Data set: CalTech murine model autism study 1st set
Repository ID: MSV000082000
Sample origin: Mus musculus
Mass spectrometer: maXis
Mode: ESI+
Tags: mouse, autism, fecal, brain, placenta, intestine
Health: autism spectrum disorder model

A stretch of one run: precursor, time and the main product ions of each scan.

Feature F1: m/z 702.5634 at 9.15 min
Peak m/z|Abund (%)
184.071|6
348.287|100
349.292|23
377.266|49
378.268|11

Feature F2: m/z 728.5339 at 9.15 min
Peak m/z|Abund (%)
374.257|16
374.761|7
377.265|100
378.268|17
551.396|8
551.897|5

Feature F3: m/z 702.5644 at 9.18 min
Peak m/z|Abund (%)
184.071|11
348.287|100
349.290|16
377.265|51
378.269|12

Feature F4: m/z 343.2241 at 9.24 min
Peak m/z|Abund (%)
96.092|5
116.060|5
125.045|4
135.119|5
159.123|4
163.074|5
163.109|4
183.115|5
235.894|4
251.237|10
254.211|5
270.278|6
282.277|46
283.285|11
285.285|4
313.909|6
324.289|29
325.293|7
341.114|5
341.167|8
341.296|5
343.225|100

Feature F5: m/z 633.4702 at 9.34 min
Peak m/z|Abund (%)
99.042|6
123.042|5
133.086|6
137.113|5
178.163|5
201.158|5
218.153|6
260.201|5
319.222|11
320.233|5
337.233|80
338.228|17
345.027|5
346.236|6
370.342|5
444.984|5
457.336|7
471.131|6
595.267|5
612.481|5
630.376|5
633.477|100

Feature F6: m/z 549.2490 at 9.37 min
Peak m/z|Abund (%)
104.106|14
145.086|6
184.071|30
391.184|5
405.207|6
419.177|4
419.220|5
420.191|4
420.237|9
421.235|7
433.199|18
434.236|7
447.206|6
461.197|14
493.261|9
494.265|4
506.222|4
521.245|14
526.993|6
533.248|5
534.372|5
549.248|100

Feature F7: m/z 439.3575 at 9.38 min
Peak m/z|Abund (%)
93.072|16
107.087|19
109.103|38
119.086|23
121.102|40
151.073|17
184.077|18
189.156|23
190.175|16
191.103|16
191.179|88
203.178|100
204.183|28
205.149|17
205.195|40
207.174|19
231.217|21
249.185|57
250.185|18
285.148|17
423.322|26
439.352|92

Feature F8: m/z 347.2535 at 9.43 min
Peak m/z|Abund (%)
81.071|8
112.027|27
121.103|13
122.032|5
151.148|9
223.044|14
223.083|10
230.202|5
237.884|7
239.231|21
240.243|6
247.098|5
282.259|11
293.060|5
296.914|16
313.276|21
331.211|6
331.292|9
337.681|10
345.240|6
345.278|5
347.255|100

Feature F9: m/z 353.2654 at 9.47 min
Peak m/z|Abund (%)
79.053|5
84.080|5
99.042|7
110.104|6
113.022|6
130.978|5
146.075|5
163.071|5
164.984|5
201.154|5
207.052|5
302.343|6
305.023|5
318.659|6
331.215|5
332.211|5
334.310|14
335.773|6
350.752|5
351.271|7
351.757|8
353.263|100

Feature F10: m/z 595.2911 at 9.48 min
Peak m/z|Abund (%)
177.092|3
188.076|3
432.184|3
433.197|4
434.209|4
435.253|5
447.217|6
448.227|8
449.198|3
462.244|5
463.246|4
479.243|4
491.206|3
507.272|3
520.255|3
521.255|3
527.448|3
535.269|11
536.276|8
579.259|4
580.265|7
595.291|100

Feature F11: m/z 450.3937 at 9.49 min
Peak m/z|Abund (%)
137.060|95
138.060|5
389.341|100
390.343|31
450.393|4

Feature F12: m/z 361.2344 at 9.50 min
Peak m/z|Abund (%)
81.069|3
86.057|4
97.101|5
99.044|4
126.089|4
133.084|5
215.184|6
223.100|4
224.209|5
229.196|4
232.069|4
242.064|5
249.190|6
268.307|6
269.300|6
299.239|5
328.180|4
333.197|4
345.236|5
346.250|4
359.208|4
361.235|100

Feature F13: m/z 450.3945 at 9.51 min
Peak m/z|Abund (%)
137.059|76
138.063|7
389.342|100
390.344|23
450.391|5

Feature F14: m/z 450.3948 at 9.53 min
Peak m/z|Abund (%)
137.059|100
138.064|6
389.341|76
390.346|20

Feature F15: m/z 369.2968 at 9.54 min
Peak m/z|Abund (%)
81.069|5
109.099|5
130.067|7
133.102|6
139.108|4
160.966|3
185.011|5
187.148|6
191.184|5
205.030|5
268.264|4
275.082|4
278.227|4
298.844|5
305.689|5
307.140|4
311.195|6
324.211|5
325.311|4
330.199|4
367.144|3
369.298|100

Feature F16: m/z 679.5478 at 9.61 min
Peak m/z|Abund (%)
349.271|100
350.273|48
351.277|8
353.266|54
354.273|6

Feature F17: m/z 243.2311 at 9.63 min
Peak m/z|Abund (%)
83.083|9
85.100|8
95.085|14
104.084|10
109.105|9
115.075|11
139.108|4
142.058|9
147.114|11
153.125|7
177.148|5
187.981|7
195.171|9
200.196|8
223.209|8
224.157|9
243.232|100

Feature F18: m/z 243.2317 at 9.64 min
Peak m/z|Abund (%)
81.070|7
85.104|12
107.084|24
111.118|14
117.089|12
135.114|8
159.138|11
203.897|11
223.197|7
225.211|9
243.233|100

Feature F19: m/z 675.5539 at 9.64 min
Peak m/z|Abund (%)
345.239|10
346.242|16
349.272|100
350.275|23
353.262|7
381.261|4
537.490|8
672.461|7
673.469|6

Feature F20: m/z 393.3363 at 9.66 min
Peak m/z|Abund (%)
123.044|100
124.047|11
137.061|6
319.261|4
347.259|9
375.326|39
376.332|9
393.338|57

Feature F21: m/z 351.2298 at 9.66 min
Peak m/z|Abund (%)
105.069|9
119.083|16
121.102|9
123.119|9
135.098|8
158.993|10
165.123|12
184.073|10
184.100|9
225.163|11
241.158|8
275.232|9
293.134|8
325.142|9
331.233|9
335.275|6
348.054|5
349.270|100

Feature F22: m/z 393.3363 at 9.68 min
Peak m/z|Abund (%)
123.043|100
124.048|9
137.058|4
319.265|4
347.255|11
348.267|4
375.328|41
376.328|13
391.290|5
393.339|71

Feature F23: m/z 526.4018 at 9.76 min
Peak m/z|Abund (%)
142.026|100
155.010|14
173.021|4
229.047|10
355.324|9
383.369|13
526.399|11

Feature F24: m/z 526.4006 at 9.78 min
Peak m/z|Abund (%)
98.980|5
142.025|100
143.032|5
155.010|17
263.236|5
383.376|5
526.396|11

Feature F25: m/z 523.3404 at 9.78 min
Peak m/z|Abund (%)
85.103|4
97.102|8
98.984|5
111.116|5
142.027|100
153.164|6
155.010|11
184.072|4
193.085|4
229.038|8
263.239|14
355.313|7
383.363|10
384.355|4
520.370|4
521.364|8
523.339|12

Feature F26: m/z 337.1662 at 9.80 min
Peak m/z|Abund (%)
131.001|9
140.986|9
167.002|14
168.995|11
169.016|11
174.986|18
179.029|7
185.017|7
189.006|34
191.003|8
198.976|7
199.000|10
199.029|7
203.019|24
212.034|7
217.046|7
224.992|7
225.043|15
253.073|15
293.274|7
335.176|12
337.165|100

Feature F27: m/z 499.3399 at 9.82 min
Peak m/z|Abund (%)
126.021|1
131.086|1
140.068|7
175.070|1
177.113|1
218.120|2
228.106|1
229.117|1
251.094|1
284.117|1
350.021|1
372.230|2
373.218|2
424.331|1
446.334|1
479.341|2
480.297|2
481.341|1
484.310|6
497.283|10
497.364|4
499.339|100

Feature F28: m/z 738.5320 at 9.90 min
Peak m/z|Abund (%)
126.021|50
147.117|5
175.147|7
184.074|7
197.131|6
208.061|6
213.166|8
241.158|7
319.243|8
337.247|16
355.263|24
356.264|9
379.273|9
462.262|30
463.266|8
480.278|100
481.280|26
482.284|12
498.287|48
499.283|13
735.479|7
736.541|5

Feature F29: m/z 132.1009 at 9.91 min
Peak m/z|Abund (%)
85.070|5
86.095|100
98.005|13
101.000|10
114.052|14
132.101|87

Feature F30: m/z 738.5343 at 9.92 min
Peak m/z|Abund (%)
126.021|47
159.116|13
161.134|6
184.072|9
199.151|8
215.142|7
227.144|7
269.189|5
309.259|6
319.241|6
337.252|15
338.255|10
355.262|21
356.265|7
369.206|6
462.270|31
463.272|14
480.275|100
481.283|30
482.283|5
498.283|31
499.292|7

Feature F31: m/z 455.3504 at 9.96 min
Peak m/z|Abund (%)
109.064|16
119.087|29
133.097|19
147.115|17
163.146|29
173.131|28
175.145|22
199.148|16
201.160|19
203.178|100
204.178|20
205.155|26
216.178|16
247.167|18
249.186|18
261.189|22
328.207|18
329.243|17
391.329|18
409.350|43
437.346|80
438.344|44

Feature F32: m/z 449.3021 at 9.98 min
Peak m/z|Abund (%)
81.069|7
83.084|10
98.982|21
105.071|12
111.120|7
135.114|7
137.058|26
151.112|9
155.009|79
156.009|8
182.080|10
183.040|100
184.040|12
201.052|17
203.101|8
205.200|10
377.798|7
383.370|8
446.732|6
447.285|7
447.370|7
449.302|62

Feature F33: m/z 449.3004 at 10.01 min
Peak m/z|Abund (%)
97.098|7
98.985|16
123.122|5
127.016|6
135.119|7
137.059|9
137.129|5
151.146|5
155.009|49
169.088|6
183.043|100
184.044|9
199.035|8
201.051|30
241.203|5
278.183|5
345.207|8
361.309|6
368.350|5
411.312|5
439.844|6
447.275|20

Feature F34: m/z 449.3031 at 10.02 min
Peak m/z|Abund (%)
81.071|14
95.082|8
98.984|22
109.099|11
127.013|14
154.944|13
155.010|100
164.145|8
171.090|6
183.040|91
184.043|6
201.053|16
217.191|6
347.261|6
359.306|8
387.188|7
389.264|7
389.356|8
390.361|6
402.731|6
447.275|21
449.306|31

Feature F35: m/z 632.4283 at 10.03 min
Peak m/z|Abund (%)
133.100|6
135.118|9
137.059|12
188.114|5
198.049|4
216.063|100
217.072|12
224.059|5
279.238|5
280.230|5
285.048|5
299.261|5
355.264|5
417.358|5
502.158|5
576.472|5
594.477|7
623.196|5
629.330|7
629.446|5
629.505|7
632.428|8

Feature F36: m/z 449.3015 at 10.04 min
Peak m/z|Abund (%)
83.084|7
95.085|5
98.983|11
121.102|4
123.119|5
127.014|13
136.999|5
155.011|31
183.041|100
201.051|28
222.214|4
247.247|4
324.296|5
406.791|5
411.365|5
447.217|4
447.277|5
449.300|31

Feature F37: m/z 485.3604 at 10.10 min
Peak m/z|Abund (%)
109.101|3
151.072|3
181.048|2
182.057|2
184.074|3
196.129|2
219.169|3
221.193|3
238.112|3
274.187|2
285.103|2
311.153|2
313.273|7
317.164|2
423.356|11
424.361|6
466.736|2
478.699|2
482.337|2
483.265|5
483.301|3
485.361|100

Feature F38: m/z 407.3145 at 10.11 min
Peak m/z|Abund (%)
89.062|6
91.052|6
95.083|10
105.070|11
121.063|6
122.095|13
123.044|91
149.057|13
185.074|6
190.123|9
224.867|6
263.194|6
283.158|7
333.283|25
343.344|8
361.272|100
362.280|18
377.326|6
389.345|11
405.203|11
405.292|6
407.314|67

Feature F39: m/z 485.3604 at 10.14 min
Peak m/z|Abund (%)
107.086|8
121.101|5
131.083|5
145.103|5
147.110|10
157.124|5
163.132|5
173.149|6
203.180|6
210.136|6
228.987|5
255.224|5
256.157|5
277.024|5
308.085|6
313.266|10
410.267|5
423.354|9
449.342|7
483.207|6
483.340|11
485.361|100

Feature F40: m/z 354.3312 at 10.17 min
Peak m/z|Abund (%)
81.068|10
95.030|12
111.060|12
131.087|17
149.101|18
157.990|9
165.168|8
171.110|12
184.074|8
214.180|10
227.132|9
253.181|9
282.279|9
287.041|9
287.075|11
295.281|13
313.311|9
324.111|10
331.303|19
332.296|16
339.258|10
354.334|100

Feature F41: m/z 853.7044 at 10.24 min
Peak m/z|Abund (%)
121.101|7
149.133|5
177.166|6
189.167|6
203.178|10
229.196|4
245.186|5
299.246|4
386.280|5
391.331|5
409.346|70
410.346|11
427.358|100
428.361|25
807.999|11

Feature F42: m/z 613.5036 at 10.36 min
Peak m/z|Abund (%)
81.071|24
95.084|28
123.115|17
139.111|16
151.113|34
155.103|14
157.101|14
179.140|18
235.206|22
236.204|20
261.218|34
279.231|100
280.235|20
297.241|88
299.259|74
300.263|15
315.251|24
320.289|17
595.494|33
610.365|15
610.674|15
613.508|68

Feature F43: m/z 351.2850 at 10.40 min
Peak m/z|Abund (%)
123.041|9
123.079|18
131.088|8
133.102|8
135.080|12
173.135|9
179.140|6
180.146|19
217.206|6
227.806|6
239.008|6
293.212|30
294.215|9
304.811|6
307.225|6
315.182|6
317.151|8
325.805|6
331.269|12
349.184|16
349.269|95
351.288|100

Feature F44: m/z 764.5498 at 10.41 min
Peak m/z|Abund (%)
126.020|55
148.004|10
159.118|13
173.123|10
177.126|10
185.134|10
208.061|11
263.182|10
309.258|11
319.248|18
337.254|33
355.262|24
356.203|10
356.271|11
462.266|53
463.263|12
480.279|100
481.284|14
498.285|67
499.289|25
761.515|13
762.544|10

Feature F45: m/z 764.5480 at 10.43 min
Peak m/z|Abund (%)
126.021|36
131.068|12
148.002|12
184.071|64
189.129|11
208.069|13
211.158|15
217.160|15
268.172|10
288.122|11
300.123|15
337.251|42
355.263|35
462.268|52
480.275|100
481.274|39
482.272|15
498.290|85
500.302|10
761.472|19
761.577|19
762.568|12

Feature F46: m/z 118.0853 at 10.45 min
Peak m/z|Abund (%)
116.956|11
116.999|14
117.956|15
118.085|100
118.116|5

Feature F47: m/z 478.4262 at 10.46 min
Peak m/z|Abund (%)
137.059|60
138.061|8
417.372|100
418.373|25
478.421|7

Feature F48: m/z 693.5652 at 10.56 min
Peak m/z|Abund (%)
109.100|5
135.118|6
147.114|4
184.067|5
190.088|4
265.119|4
280.225|5
299.258|7
300.288|5
313.274|7
315.252|8
355.265|4
357.268|5
371.317|4
374.272|6
437.969|4
554.516|5
657.484|4
690.521|6
691.507|5
691.552|11
693.562|100

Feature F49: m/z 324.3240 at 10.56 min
Peak m/z|Abund (%)
88.112|7
95.083|8
121.094|9
123.121|9
125.136|7
132.994|7
135.121|11
149.130|7
163.060|9
169.159|7
171.142|7
195.168|9
223.096|7
223.207|7
231.120|8
233.231|12
247.241|8
249.223|8
265.242|7
321.206|7
322.271|22
324.326|100

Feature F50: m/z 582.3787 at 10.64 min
Peak m/z|Abund (%)
88.039|15
98.985|10
155.010|21
166.053|9
173.013|15
237.165|12
260.058|9
327.237|9
341.311|13
342.313|15
349.268|10
379.258|9
396.356|9
397.370|100
398.367|13
399.380|14
410.366|17
453.410|9
477.355|11
564.362|17
579.450|9
582.371|42

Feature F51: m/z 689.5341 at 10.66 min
Peak m/z|Abund (%)
81.069|19
121.099|12
133.099|13
135.119|18
149.133|10
185.126|11
187.147|12
215.185|13
237.162|13
247.168|15
261.213|13
279.228|73
281.248|13
297.245|45
299.257|17
313.274|20
315.253|40
355.257|47
356.262|25
357.276|100
358.281|23
653.531|18

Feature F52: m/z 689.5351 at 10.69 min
Peak m/z|Abund (%)
125.093|12
147.115|10
184.073|15
215.140|11
223.176|11
243.212|10
245.154|10
261.219|11
273.193|10
279.227|51
280.232|15
297.244|34
313.273|23
315.257|36
317.274|10
333.269|19
355.260|12
357.277|100
358.286|24
672.539|11
672.562|12
686.502|26

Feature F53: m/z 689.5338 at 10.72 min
Peak m/z|Abund (%)
97.097|19
123.111|20
177.168|21
184.074|22
193.130|26
245.224|22
261.217|28
263.234|20
279.228|41
280.229|20
281.248|21
282.249|35
297.240|68
299.249|28
315.252|32
355.266|76
357.281|100
358.280|35
373.268|28
391.277|21
551.500|21
686.529|25

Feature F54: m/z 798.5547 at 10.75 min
Peak m/z|Abund (%)
184.070|18
308.294|9
326.302|10
520.507|5
536.495|4
538.520|100
539.523|22
540.522|6
640.624|9
798.552|15

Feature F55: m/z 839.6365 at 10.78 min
Peak m/z|Abund (%)
410.336|5
431.313|100
432.314|20
839.643|10

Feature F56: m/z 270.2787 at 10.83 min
Peak m/z|Abund (%)
82.945|11
83.086|10
109.099|12
141.053|12
191.177|9
227.054|6
227.256|7
229.218|4
254.243|9
268.273|14
270.276|100

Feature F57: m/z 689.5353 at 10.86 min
Peak m/z|Abund (%)
108.088|9
111.111|9
159.120|14
161.131|9
163.149|10
193.160|17
199.150|10
207.134|10
239.234|14
281.247|68
299.260|45
313.275|32
331.276|12
337.249|37
355.263|100
356.262|20
358.282|13
373.275|93
374.279|31
391.284|36
687.502|12
689.538|56

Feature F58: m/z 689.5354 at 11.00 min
Peak m/z|Abund (%)
95.082|7
145.099|6
159.114|6
183.118|8
184.070|6
199.148|8
207.138|7
231.144|6
279.231|15
297.242|18
313.284|10
315.242|10
316.256|9
355.262|100
356.264|23
357.280|15
373.280|8
653.510|46
654.521|17
655.530|6
671.526|6
683.795|6

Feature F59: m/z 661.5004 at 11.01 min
Peak m/z|Abund (%)
111.116|3
117.089|4
133.108|3
164.079|3
177.054|3
192.113|3
215.181|3
252.265|4
294.276|3
312.293|4
337.378|3
353.234|5
506.491|7
507.494|3
522.488|38
523.488|7
524.505|53
525.507|10
641.517|4
658.493|4
659.496|5
661.502|100

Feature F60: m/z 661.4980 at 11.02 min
Peak m/z|Abund (%)
252.271|7
253.276|6
270.283|7
294.278|6
312.288|8
313.294|4
315.254|4
326.306|4
363.245|4
364.257|5
506.490|16
522.488|64
523.490|24
524.503|100
525.505|19
661.499|89

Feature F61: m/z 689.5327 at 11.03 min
Peak m/z|Abund (%)
186.075|11
213.162|14
259.215|11
264.276|18
279.232|17
313.268|17
337.254|31
354.266|11
355.260|100
356.261|36
358.287|12
389.266|16
546.483|17
551.503|19
552.519|11
635.495|11
645.568|12
653.502|13
654.504|14
686.465|16
686.535|11
687.499|24

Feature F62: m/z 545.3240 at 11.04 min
Peak m/z|Abund (%)
95.085|3
116.074|3
128.078|3
132.103|6
137.057|18
165.092|11
174.102|3
184.076|3
197.083|8
232.174|3
325.122|3
384.382|3
417.359|4
431.382|5
464.691|3
529.438|6
531.375|4
542.447|4
542.561|5
543.260|3
543.400|8
545.325|100

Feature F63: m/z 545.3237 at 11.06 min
Peak m/z|Abund (%)
137.063|24
157.084|3
165.092|16
166.100|4
182.082|4
192.109|3
234.050|4
268.191|3
348.999|4
397.686|5
406.237|4
417.376|23
463.355|3
471.844|4
496.694|5
516.658|4
526.423|4
542.426|3
542.978|4
543.330|5
543.380|7
545.322|100
